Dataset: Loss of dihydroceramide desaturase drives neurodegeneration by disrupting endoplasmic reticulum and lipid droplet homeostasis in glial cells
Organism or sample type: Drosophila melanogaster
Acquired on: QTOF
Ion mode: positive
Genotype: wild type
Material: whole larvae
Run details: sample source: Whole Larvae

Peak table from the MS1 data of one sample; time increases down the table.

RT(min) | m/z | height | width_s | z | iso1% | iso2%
14.64 | 441.298 | 2.2e3 | 5 | - | - | -
14.64 | 793.498 | 2.2e3 | 6 | - | - | -
14.64 | 158.961 | 1.6e3 | 8 | - | - | -
14.64 | 520.436 | 1.4e3 | 5 | - | - | -
14.65 | 146.165 | 3.3e3 | 5 | - | - | -
14.65 | 803.243 | 1.9e3 | 4 | 1 | 73 | 56
14.65 | 242.918 | 1.7e3 | 4 | - | - | -
14.65 | 160.181 | 1.6e3 | 7 | - | - | -
14.66 | 533.360 | 2.4e3 | 3 | 1 | 40 | -
14.66 | 317.241 | 2.3e3 | 5 | - | - | -
14.66 | 198.953 | 2.1e3 | 5 | - | - | -
14.66 | 425.214 | 2.0e3 | 4 | - | - | -
14.66 | 451.412 | 1.5e3 | 4 | - | - | -
14.66 | 123.090 | 1.4e3 | 9 | - | - | -
14.67 | 220.935 | 2.7e3 | 6 | - | - | -
14.67 | 88.087 | 2.5e3 | 6 | - | - | -
14.67 | 85.051 | 2.4e3 | 5 | - | - | -
14.67 | 113.081 | 1.6e3 | 6 | - | - | -
14.67 | 111.091 | 1.6e3 | 9 | - | - | -
14.67 | 225.210 | 1.4e3 | 6 | - | - | -
14.68 | 517.387 | 4.0e3 | 4 | 1 | 36 | -
14.68 | 239.225 | 3.2e3 | 5 | 1 | 21 | -
14.68 | 512.504 | 1.8e3 | 10 | 1 | 36 | -
14.68 | 57.070 | 1.6e3 | 9 | - | - | -
14.68 | 635.501 | 2.0e3 | 6 | - | - | -
14.69 | 739.513 | 6.5e3 | 3 | 2 | 95 | -
14.69 | 655.478 | 4.7e3 | 5 | 1 | 38 | -
14.69 | 101.115 | 1.6e3 | 6 | - | - | -
14.69 | 429.430 | 1.4e3 | 6 | - | - | -
14.70 | 837.497 | 9.2e3 | 3 | 1 | 47 | 14
14.70 | 810.480 | 7.2e3 | 3 | - | - | -
14.70 | 888.495 | 6.3e3 | 4 | 1 | 55 | -
14.70 | 940.506 | 1.9e3 | 3 | - | - | -
14.70 | 853.472 | 1.7e3 | 2 | - | - | -
14.70 | 813.486 | 1.7e3 | 10 | - | - | -
14.70 | 972.448 | 1.6e3 | 2 | - | - | -
14.70 | 934.484 | 1.5e3 | 3 | - | - | -
14.71 | 771.501 | 4.3e3 | 15 | - | - | -
14.71 | 1104.278 | 3.8e3 | 3 | 2 | 128 | -
14.71 | 950.465 | 3.8e3 | 6 | 1 | 67 | -
14.71 | 1456.033 | 2.8e3 | 4 | 1 | 86 | 71
14.71 | 729.024 | 2.2e3 | 5 | - | - | -
14.71 | 851.994 | 1.4e3 | 3 | - | - | -
14.72 | 836.481 | 2.3e3 | 15 | - | - | -
14.72 | 756.547 | 2.2e3 | 13 | - | - | -
14.72 | 872.471 | 2.0e3 | 16 | - | - | -
14.72 | 775.518 | 1.6e3 | 14 | - | - | -
14.73 | 1151.781 | 3.4e3 | 13 | 1 | 40 | -
14.73 | 1458.547 | 1.6e3 | 5 | 2 | 136 | -
14.73 | 1217.259 | 1.6e3 | 13 | - | - | -
14.73 | 1146.266 | 1.6e3 | 4 | - | - | -
14.73 | 636.460 | 6.9e3 | 7 | - | - | -
14.73 | 1434.051 | 6.7e3 | 6 | 1 | 88 | 40
14.73 | 1147.268 | 1.9e3 | 14 | 1 | 97 | -
14.73 | 1512.534 | 1.5e3 | 12 | 1 | 108 | -
14.73 | 1525.039 | 1.4e3 | 13 | 2 | 94 | -
14.74 | 750.014 | 3.4e3 | 12 | 2 | 75 | -
14.74 | 798.512 | 2.6e3 | 15 | 1 | 63 | -
14.74 | 774.574 | 2.3e3 | 19 | - | - | -
14.74 | 1498.026 | 1.4e3 | 13 | - | - | -
14.75 | 1106.293 | 7.1e3 | 8 | 2 | 119 | -
14.75 | 743.033 | 3.6e3 | 13 | - | - | -
14.75 | 1114.277 | 2.2e3 | 9 | 1 | 99 | -
14.75 | 1480.044 | 1.7e3 | 10 | - | - | -
14.75 | 784.009 | 1.7e3 | 4 | - | - | -
14.76 | 1471.054 | 8.7e3 | 9 | - | - | -
14.76 | 788.544 | 3.9e3 | 4 | - | - | -
14.76 | 637.464 | 3.1e3 | 8 | - | - | -
14.76 | 1514.037 | 1.5e3 | 11 | - | - | -
14.77 | 184.074 | 9.2e3 | 12 | - | - | -
14.77 | 749.513 | 3.7e3 | 10 | 1 | 70 | -
14.77 | 1141.785 | 2.2e3 | 12 | - | - | -
14.77 | 1516.544 | 1.7e3 | 11 | 2 | 102 | -
14.77 | 1511.532 | 1.7e3 | 11 | - | - | -
14.77 | 1142.288 | 1.4e3 | 5 | - | - | -
14.78 | 125.000 | 1.9e3 | 12 | - | - | -
14.78 | 1119.793 | 1.6e3 | 15 | - | - | -
14.78 | 1539.043 | 1.5e3 | 3 | 1 | 114 | -
14.78 | 98.984 | 1.5e3 | 13 | - | - | -
14.78 | 776.019 | 1.4e3 | 13 | - | - | -
14.78 | 1483.556 | 9.4e3 | 11 | - | - | -
14.78 | 1473.059 | 7.9e3 | 9 | 1 | 24 | -
14.78 | 1140.283 | 3.0e3 | 12 | - | - | -
14.78 | 1114.779 | 2.7e3 | 11 | - | - | -
14.78 | 1148.773 | 1.9e3 | 13 | - | - | -
14.78 | 1522.036 | 1.8e3 | 6 | 1 | 79 | -
14.78 | 1499.028 | 1.4e3 | 13 | - | - | -
14.79 | 1205.767 | 1.8e3 | 12 | 2 | 83 | -
14.79 | 1479.542 | 1.5e3 | 10 | - | - | -
14.80 | 1533.031 | 1.6e3 | 4 | 2 | 100 | -
14.81 | 831.499 | 5.3e3 | 7 | 1 | 51 | -
14.81 | 384.747 | 2.0e3 | 13 | - | - | -
14.81 | 1522.537 | 1.8e3 | 5 | - | - | -
14.81 | 1125.273 | 1.4e3 | 9 | 2 | 115 | -
14.81 | 761.010 | 1.4e3 | 9 | - | - | -
14.82 | 1140.784 | 4.8e3 | 12 | 2 | 85 | -
14.82 | 1512.032 | 1.9e3 | 13 | 1 | 88 | -
14.83 | 1151.279 | 2.5e3 | 13 | - | - | -
14.83 | 814.490 | 2.5e3 | 16 | 1 | 61 | -
14.83 | 1216.257 | 1.8e3 | 13 | 2 | 124 | -
14.83 | 716.522 | 5.2e3 | 8 | 1 | 57 | -
14.83 | 1185.271 | 1.5e3 | 8 | - | - | -
14.83 | 1550.537 | 1.4e3 | 7 | 2 | 122 | -
14.84 | 714.504 | 2.0e3 | 10 | - | - | -
14.84 | 1160.275 | 1.7e3 | 14 | - | - | -
14.85 | 366.373 | 2.3e3 | 8 | - | - | -
14.85 | 1469.040 | 1.6e3 | 7 | - | - | -
14.86 | 928.483 | 8.0e3 | 16 | 1 | 47 | -
14.86 | 1146.768 | 2.4e3 | 14 | 1 | 58 | -
14.86 | 1152.283 | 2.3e3 | 13 | - | - | -
14.86 | 1486.053 | 1.4e3 | 5 | 1 | 92 | -
14.87 | 465.394 | 8.7e3 | 6 | 1 | 35 | -
14.87 | 851.492 | 2.4e3 | 15 | 1 | 55 | -
14.87 | 483.405 | 2.2e3 | 7 | - | - | -
14.87 | 783.505 | 1.7e3 | 14 | 1 | 61 | -
14.87 | 1149.274 | 1.6e3 | 13 | - | - | -
14.88 | 257.212 | 8.1e3 | 6 | 1 | 15 | -
14.88 | 506.390 | 4.9e3 | 8 | 1 | 33 | -
14.88 | 760.496 | 4.2e3 | 7 | 1 | 45 | -
14.88 | 1119.293 | 4.1e3 | 13 | - | - | -
14.88 | 822.513 | 3.0e3 | 16 | - | - | -
14.88 | 1185.773 | 2.0e3 | 14 | - | - | -
14.88 | 283.227 | 4.8e3 | 6 | - | - | -
14.88 | 131.162 | 2.2e3 | 16 | - | - | -
14.88 | 1159.772 | 1.5e3 | 8 | 1 | 90 | -
14.88 | 1186.273 | 1.4e3 | 6 | - | - | -
14.89 | 889.497 | 2.8e3 | 12 | - | - | -
14.89 | 851.994 | 1.5e3 | 6 | - | - | -
14.90 | 837.497 | 7.5e3 | 12 | 1 | 51 | 18
14.90 | 850.488 | 2.3e3 | 16 | - | - | -
14.90 | 951.468 | 2.1e3 | 9 | - | - | -
14.90 | 1104.278 | 2.1e3 | 7 | 2 | 143 | -
14.91 | 810.481 | 6.2e3 | 7 | 1 | 52 | -
14.91 | 521.360 | 4.1e3 | 8 | 1 | 45 | -
14.91 | 1456.033 | 1.4e3 | 6 | - | - | -
14.92 | 859.639 | 4.4e3 | 19 | 1 | 49 | -
14.92 | 512.430 | 2.6e3 | 10 | - | - | -
14.92 | 934.485 | 1.5e3 | 10 | - | - | -
14.93 | 853.474 | 1.6e3 | 10 | - | - | -
14.93 | 888.494 | 5.3e3 | 11 | - | - | -
14.93 | 740.014 | 3.1e3 | 7 | 1 | 21 | -
14.93 | 1448.515 | 1.6e3 | 4 | 1 | 62 | -
14.93 | 304.300 | 1.6e3 | 14 | - | - | -
14.93 | 1457.035 | 1.5e3 | 4 | - | - | -
14.93 | 729.023 | 1.5e3 | 10 | - | - | -
14.94 | 1392.004 | 4.4e3 | 5 | 1 | 87 | 37
14.94 | 1436.051 | 1.7e3 | 6 | - | - | -
14.94 | 123.090 | 1.7e3 | 9 | - | - | -
14.94 | 1449.028 | 1.3e3 | 5 | - | - | -
14.95 | 504.439 | 2.3e3 | 6 | 1 | 45 | -
14.96 | 482.457 | 3.4e3 | 5 | 1 | 37 | -
14.96 | 1226.806 | 1.8e3 | 11 | 1 | 72 | 40
14.96 | 111.091 | 1.5e3 | 12 | - | - | -
14.97 | 1413.986 | 3.5e3 | 5 | 1 | 102 | 44
14.97 | 1435.974 | 1.9e3 | 4 | 1 | 94 | 44
14.97 | 464.445 | 1.9e3 | 6 | - | - | -
14.97 | 880.498 | 1.8e3 | 7 | - | - | -
14.97 | 936.653 | 1.5e3 | 14 | 1 | 66 | -
14.97 | 520.435 | 1.4e3 | 8 | - | - | -
14.97 | 280.264 | 1.4e3 | 10 | - | - | -
14.98 | 742.479 | 7.4e3 | 6 | 1 | 44 | 21
14.98 | 146.165 | 2.6e3 | 6 | - | - | -
14.98 | 517.387 | 1.8e3 | 7 | - | - | -
14.98 | 873.481 | 1.6e3 | 13 | 1 | 59 | -
14.98 | 762.575 | 3.4e3 | 5 | - | - | -
14.98 | 427.378 | 3.4e3 | 6 | 1 | 37 | -
14.98 | 940.510 | 2.8e3 | 6 | 1 | 48 | 19
14.98 | 444.405 | 2.8e3 | 5 | - | - | -
14.98 | 447.347 | 2.1e3 | 13 | - | - | -
14.98 | 138.092 | 1.9e3 | 16 | - | - | -
14.98 | 523.470 | 1.8e3 | 6 | 1 | 28 | -
14.98 | 186.222 | 1.6e3 | 13 | - | - | -
14.98 | 368.425 | 1.6e3 | 13 | - | - | -
14.98 | 745.557 | 1.4e3 | 6 | 1 | 59 | -
14.98 | 676.493 | 1.4e3 | 5 | - | - | -
14.98 | 420.322 | 1.4e3 | 11 | - | - | -
14.99 | 763.594 | 8.0e3 | 6 | 1 | 46 | 17
14.99 | 706.440 | 7.9e3 | 5 | 1 | 46 | -
14.99 | 700.431 | 6.8e3 | 4 | 1 | 31 | 16
14.99 | 1323.943 | 4.0e3 | 4 | 1 | 84 | 39
14.99 | 749.580 | 3.6e3 | 6 | 1 | 50 | 23
14.99 | 882.403 | 1.7e3 | 4 | 1 | 41 | -
14.99 | 155.129 | 1.6e3 | 10 | - | - | -
14.99 | 239.225 | 1.6e3 | 6 | - | - | -
15.00 | 1345.925 | 2.7e3 | 5 | 1 | 85 | 37
15.00 | 860.421 | 2.5e3 | 6 | 1 | 47 | -
15.00 | 282.279 | 2.3e3 | 16 | - | - | -
15.00 | 774.427 | 2.1e3 | 4 | 1 | 36 | -
15.00 | 139.123 | 1.9e3 | 15 | - | - | -
15.00 | 88.087 | 1.8e3 | 8 | - | - | -
15.00 | 57.070 | 1.7e3 | 9 | - | - | -
15.00 | 149.023 | 1.7e3 | 12 | - | - | -
15.00 | 296.258 | 1.7e3 | 14 | - | - | -
15.00 | 449.359 | 1.6e3 | 5 | - | - | -
15.01 | 136.112 | 1.9e3 | 15 | - | - | -
15.01 | 97.075 | 1.9e3 | 12 | - | - | -
15.01 | 85.051 | 1.5e3 | 8 | - | - | -
15.02 | 879.495 | 2.9e3 | 7 | - | - | -
15.03 | 765.530 | 4.9e3 | 6 | 2 | 81 | -
15.03 | 966.525 | 1.7e3 | 4 | - | - | -
15.03 | 700.490 | 1.6e3 | 18 | - | - | -
15.03 | 118.123 | 1.4e3 | 11 | - | - | -
15.03 | 1440.002 | 3.9e3 | 4 | 1 | 95 | 44
15.03 | 914.509 | 3.5e3 | 5 | 1 | 56 | 24
15.03 | 694.526 | 2.5e3 | 6 | 1 | 48 | -
15.03 | 1461.991 | 1.8e3 | 3 | 1 | 78 | -
15.04 | 863.512 | 5.9e3 | 4 | 1 | 48 | -
15.04 | 1487.541 | 2.6e3 | 4 | 1 | 70 | -
15.05 | 1418.021 | 6.1e3 | 5 | 1 | 100 | 44
15.05 | 976.480 | 2.1e3 | 9 | 1 | 61 | -
15.05 | 1109.270 | 1.3e3 | 2 | 2 | 127 | -
15.06 | 1143.302 | 2.4e3 | 9 | 2 | 132 | -
15.06 | 1509.067 | 1.6e3 | 9 | - | - | -
15.06 | 877.507 | 1.3e3 | 8 | - | - | -
15.07 | 954.499 | 5.3e3 | 9 | 1 | 45 | -
15.07 | 840.505 | 2.0e3 | 9 | - | - | -
15.07 | 800.590 | 1.8e3 | 11 | - | - | -
15.07 | 1179.305 | 1.8e3 | 6 | 2 | 155 | -
15.07 | 775.528 | 2.4e3 | 7 | 1 | 68 | -
15.07 | 1207.291 | 1.5e3 | 4 | - | - | -
15.07 | 1190.301 | 1.5e3 | 5 | 2 | 129 | -
15.07 | 1475.079 | 1.5e3 | 5 | - | - | -
15.08 | 1534.583 | 6.7e3 | 6 | 2 | 278 | -
15.08 | 1523.084 | 6.5e3 | 6 | 2 | 177 | -
15.08 | 672.540 | 2.7e3 | 7 | - | - | -
15.08 | 1510.074 | 2.1e3 | 7 | - | - | -
15.08 | 824.528 | 2.0e3 | 9 | 1 | 66 | -
15.08 | 1180.808 | 1.5e3 | 6 | - | - | -
15.08 | 397.755 | 1.3e3 | 3 | - | - | -
15.09 | 1145.817 | 5.6e3 | 6 | 2 | 78 | -
15.09 | 782.550 | 1.9e3 | 7 | - | - | -
15.09 | 1585.061 | 1.5e3 | 4 | 2 | 102 | -
15.09 | 1521.574 | 1.5e3 | 5 | 2 | 129 | -
15.10 | 675.507 | 3.7e3 | 7 | 1 | 45 | -
15.10 | 1180.308 | 2.5e3 | 7 | - | - | -
15.10 | 483.404 | 2.5e3 | 8 | - | - | -
15.10 | 776.029 | 2.3e3 | 7 | 2 | 69 | -
15.10 | 1574.069 | 1.8e3 | 5 | 2 | 100 | -
15.10 | 1591.075 | 1.7e3 | 4 | 1 | 105 | -
15.11 | 1486.083 | 9.3e3 | 7 | 1 | 89 | 49
15.11 | 184.073 | 6.8e3 | 9 | - | - | -
15.11 | 769.049 | 2.9e3 | 6 | - | - | -
15.11 | 816.613 | 2.4e3 | 12 | - | - | -
15.11 | 1510.578 | 2.4e3 | 6 | 2 | 123 | -
15.11 | 876.504 | 1.7e3 | 11 | - | - | -
15.11 | 1508.064 | 1.6e3 | 8 | - | - | -
15.12 | 1145.314 | 4.0e3 | 6 | - | - | -
15.12 | 258.215 | 3.3e3 | 7 | - | - | -
15.12 | 764.558 | 1.4e3 | 8 | - | - | -
15.12 | 1536.582 | 1.4e3 | 5 | 2 | 192 | -
15.12 | 755.039 | 1.7e3 | 10 | - | - | -
15.13 | 885.655 | 3.8e3 | 11 | 1 | 55 | -
15.15 | 782.495 | 9.7e3 | 5 | 1 | 41 | 16
15.16 | 804.479 | 1.8e3 | 4 | - | - | -
15.16 | 1122.275 | 1.7e3 | 3 | 2 | 120 | -
15.16 | 1500.042 | 1.7e3 | 3 | 2 | 128 | -
15.17 | 1448.000 | 1.6e3 | 5 | - | - | -
15.17 | 788.595 | 1.6e3 | 14 | - | - | -
15.18 | 1466.017 | 6.2e3 | 5 | 1 | 103 | 49
15.18 | 722.505 | 3.6e3 | 7 | 1 | 36 | -
15.19 | 743.483 | 9.0e3 | 6 | 1 | 45 | 13
15.19 | 822.621 | 2.2e3 | 6 | 1 | 54 | -
15.19 | 1408.984 | 1.6e3 | 4 | 1 | 70 | 40
15.19 | 1431.979 | 1.6e3 | 4 | 2 | 86 | -
15.19 | 1448.998 | 1.5e3 | 5 | - | - | -
15.21 | 726.447 | 9.0e3 | 10 | 1 | 40 | 17
15.21 | 721.502 | 8.0e3 | 6 | - | - | -
15.21 | 1397.956 | 6.6e3 | 5 | 1 | 91 | 44
15.21 | 775.595 | 6.3e3 | 9 | - | - | -
15.21 | 886.436 | 2.7e3 | 12 | 1 | 50 | -
15.21 | 209.190 | 2.1e3 | 6 | - | - | -
15.21 | 1419.940 | 1.8e3 | 6 | 1 | 110 | -
15.22 | 702.508 | 1.9e3 | 11 | 1 | 64 | -
15.23 | 732.455 | 8.6e3 | 12 | 1 | 43 | 13
15.23 | 509.420 | 7.8e3 | 6 | 1 | 38 | 8
15.23 | 800.443 | 1.6e3 | 13 | - | - | -
15.24 | 1039.814 | 6.5e3 | 5 | 1 | 68 | 28
15.24 | 611.576 | 3.5e3 | 13 | - | - | -
15.24 | 538.446 | 2.8e3 | 6 | 1 | 34 | -
15.24 | 543.403 | 1.9e3 | 6 | - | - | -
15.24 | 727.506 | 1.6e3 | 13 | - | - | -
15.25 | 610.541 | 8.6e3 | 7 | 1 | 43 | 11
15.25 | 582.509 | 2.5e3 | 6 | 1 | 42 | -
15.25 | 596.524 | 2.1e3 | 7 | - | - | -
15.25 | 1406.021 | 1.6e3 | 5 | 1 | 88 | -
15.26 | 550.381 | 1.8e3 | 6 | - | - | -
15.26 | 1549.029 | 1.8e3 | 4 | 1 | 85 | 39
15.27 | 610.573 | 7.0e3 | 13 | - | - | -
15.27 | 776.595 | 4.8e3 | 10 | 1 | 53 | -
15.27 | 899.502 | 2.7e3 | 6 | 1 | 56 | 26
15.27 | 760.031 | 1.3e3 | 8 | - | - | -
15.28 | 962.668 | 3.0e3 | 6 | 1 | 50 | -
15.28 | 149.023 | 2.1e3 | 42 | - | - | -
15.28 | 100.076 | 1.9e3 | 5 | - | - | -
15.28 | 774.527 | 1.6e3 | 6 | 1 | 52 | -
15.28 | 773.519 | 1.6e3 | 6 | - | - | -
15.29 | 905.512 | 4.6e3 | 6 | 1 | 51 | 18
15.29 | 494.390 | 3.3e3 | 5 | 1 | 20 | -
15.29 | 453.394 | 2.3e3 | 6 | 1 | 38 | -
15.29 | 1001.798 | 1.4e3 | 4 | 1 | 54 | -
15.30 | 113.081 | 1.5e3 | 9 | - | - | -
15.31 | 488.431 | 5.4e3 | 5 | 1 | 34 | -
15.31 | 966.528 | 1.7e3 | 8 | 1 | 47 | -
15.32 | 123.086 | 1.6e3 | 13 | - | - | -
15.32 | 908.418 | 1.4e3 | 12 | 1 | 38 | -
15.32 | 521.380 | 3.4e3 | 16 | 1 | 44 | -
15.32 | 770.569 | 2.9e3 | 7 | 1 | 51 | -
15.32 | 509.360 | 2.1e3 | 5 | 1 | 38 | -
15.32 | 747.556 | 2.0e3 | 6 | - | - | -
15.32 | 600.519 | 1.9e3 | 33 | - | - | -
15.32 | 239.225 | 1.6e3 | 10 | - | - | -
15.32 | 915.515 | 1.4e3 | 6 | - | - | -
15.32 | 836.495 | 1.4e3 | 6 | - | - | -
15.32 | 537.356 | 1.4e3 | 13 | - | - | -
15.34 | 640.587 | 1.9e3 | 16 | - | - | -
15.35 | 863.514 | 3.2e3 | 5 | 1 | 80 | 35
15.35 | 93.037 | 1.3e3 | 28 | - | - | -
15.36 | 992.537 | 1.7e3 | 5 | - | - | -
15.37 | 841.625 | 7.2e3 | 8 | 1 | 30 | -
15.37 | 889.528 | 4.6e3 | 6 | 1 | 54 | 22
15.37 | 1470.052 | 2.1e3 | 5 | 1 | 92 | 50
15.37 | 1492.033 | 1.4e3 | 5 | 1 | 95 | 56
15.37 | 1182.324 | 1.3e3 | 4 | 2 | 138 | -
15.37 | 791.544 | 4.1e3 | 6 | 2 | 97 | -
15.37 | 940.525 | 3.8e3 | 7 | 1 | 54 | 21
15.38 | 1538.112 | 2.1e3 | 5 | 1 | 93 | 51
15.39 | 911.671 | 2.4e3 | 8 | - | - | -
15.39 | 684.458 | 1.9e3 | 6 | - | - | -
15.39 | 736.533 | 1.8e3 | 4 | 1 | 49 | -
15.39 | 850.543 | 1.4e3 | 6 | - | - | -
15.40 | 793.559 | 2.7e3 | 5 | 2 | 73 | -
15.40 | 1195.332 | 2.4e3 | 4 | 2 | 145 | -
15.40 | 1002.495 | 1.9e3 | 6 | 1 | 60 | -
15.40 | 1586.111 | 1.7e3 | 4 | 1 | 103 | 48
15.40 | 902.517 | 1.4e3 | 7 | - | - | -
15.41 | 1564.130 | 6.0e3 | 5 | 1 | 102 | 55
15.41 | 980.513 | 4.0e3 | 6 | 1 | 51 | -
15.42 | 912.674 | 1.4e3 | 8 | 1 | 38 | -
15.43 | 599.389 | 5.0e3 | 6 | 1 | 44 | 10
15.43 | 355.285 | 1.7e3 | 20 | - | - | -
15.43 | 327.252 | 1.4e3 | 22 | - | - | -
15.43 | 593.373 | 1.4e3 | 6 | 1 | 40 | -
15.44 | 570.455 | 3.8e3 | 6 | - | - | -
15.44 | 830.491 | 2.9e3 | 5 | 1 | 43 | 31
15.44 | 301.237 | 1.9e3 | 6 | - | - | -
15.45 | 582.510 | 3.7e3 | 6 | 1 | 43 | -
15.45 | 577.510 | 2.3e3 | 8 | - | - | -
15.46 | 209.190 | 5.4e3 | 7 | - | - | -
15.46 | 596.525 | 3.8e3 | 7 | 1 | 41 | -
15.46 | 191.180 | 2.5e3 | 6 | - | - | -
15.46 | 568.493 | 2.0e3 | 7 | 1 | 46 | -
15.46 | 690.539 | 1.8e3 | 6 | 1 | 65 | -
15.46 | 543.402 | 2.7e3 | 5 | 1 | 38 | -
15.46 | 97.064 | 1.9e3 | 7 | - | - | -
15.46 | 791.481 | 1.6e3 | 13 | - | - | -
15.47 | 676.491 | 5.2e3 | 7 | 1 | 40 | 15
15.47 | 538.447 | 3.2e3 | 6 | 1 | 47 | 30
15.47 | 848.637 | 2.0e3 | 7 | 1 | 53 | -
15.47 | 122.054 | 1.6e3 | 15 | - | - | -
15.48 | 769.499 | 1.0e4 | 7 | 1 | 46 | -
15.48 | 83.085 | 1.3e3 | 11 | - | - | -
15.49 | 282.279 | 2.9e3 | 44 | - | - | -
15.49 | 788.598 | 1.5e3 | 7 | - | - | -
15.49 | 1500.029 | 1.5e3 | 6 | 1 | 86 | 55
15.50 | 1458.051 | 1.6e3 | 7 | 1 | 82 | 46
15.51 | 1496.065 | 4.4e3 | 6 | 1 | 96 | 42
15.51 | 728.521 | 2.4e3 | 10 | 1 | 45 | -
15.51 | 1461.008 | 1.4e3 | 5 | 1 | 107 | 44
15.52 | 1518.048 | 2.2e3 | 6 | 1 | 103 | -
15.52 | 228.196 | 1.4e3 | 21 | - | - | -
15.52 | 1450.489 | 1.4e3 | 4 | 1 | 75 | -
15.53 | 1449.987 | 8.8e3 | 4 | 1 | 92 | 37
15.53 | 801.611 | 7.5e3 | 6 | 1 | 70 | 23
15.53 | 397.347 | 3.9e3 | 5 | 1 | 37 | -
15.53 | 912.452 | 3.3e3 | 9 | 1 | 47 | -
15.53 | 1471.970 | 2.7e3 | 5 | 1 | 111 | 54
15.53 | 1461.480 | 1.5e3 | 4 | 1 | 48 | -
15.54 | 707.540 | 2.9e3 | 25 | - | - | -
15.54 | 339.346 | 2.7e3 | 46 | - | - | -
15.54 | 772.562 | 1.9e3 | 6 | 1 | 51 | -
15.54 | 1493.956 | 1.4e3 | 5 | 1 | 78 | -
15.55 | 696.540 | 3.4e3 | 5 | 1 | 49 | -
15.55 | 774.445 | 1.6e3 | 8 | - | - | -
15.55 | 381.345 | 1.6e3 | 5 | - | - | -
15.55 | 804.467 | 1.4e3 | 5 | - | - | -
15.56 | 799.533 | 3.9e3 | 5 | 1 | 67 | -
15.56 | 878.575 | 2.5e3 | 6 | - | - | -
15.56 | 794.576 | 2.1e3 | 6 | 1 | 56 | -
15.56 | 934.433 | 1.6e3 | 10 | 1 | 62 | -
15.56 | 894.445 | 1.4e3 | 4 | 1 | 44 | -
15.56 | 956.415 | 1.3e3 | 6 | - | - | -
15.57 | 552.462 | 5.9e3 | 7 | - | - | -
15.57 | 826.458 | 2.3e3 | 10 | 1 | 51 | -
15.57 | 573.391 | 2.0e3 | 3 | - | - | -
15.57 | 637.596 | 1.8e3 | 23 | - | - | -
15.58 | 834.522 | 1.3e3 | 8 | 1 | 56 | -
15.59 | 557.417 | 6.2e3 | 5 | 1 | 34 | -
15.60 | 535.376 | 7.0e3 | 7 | 1 | 32 | -
15.60 | 623.444 | 2.2e3 | 4 | 1 | 28 | -
15.60 | 537.364 | 1.5e3 | 12 | - | - | -
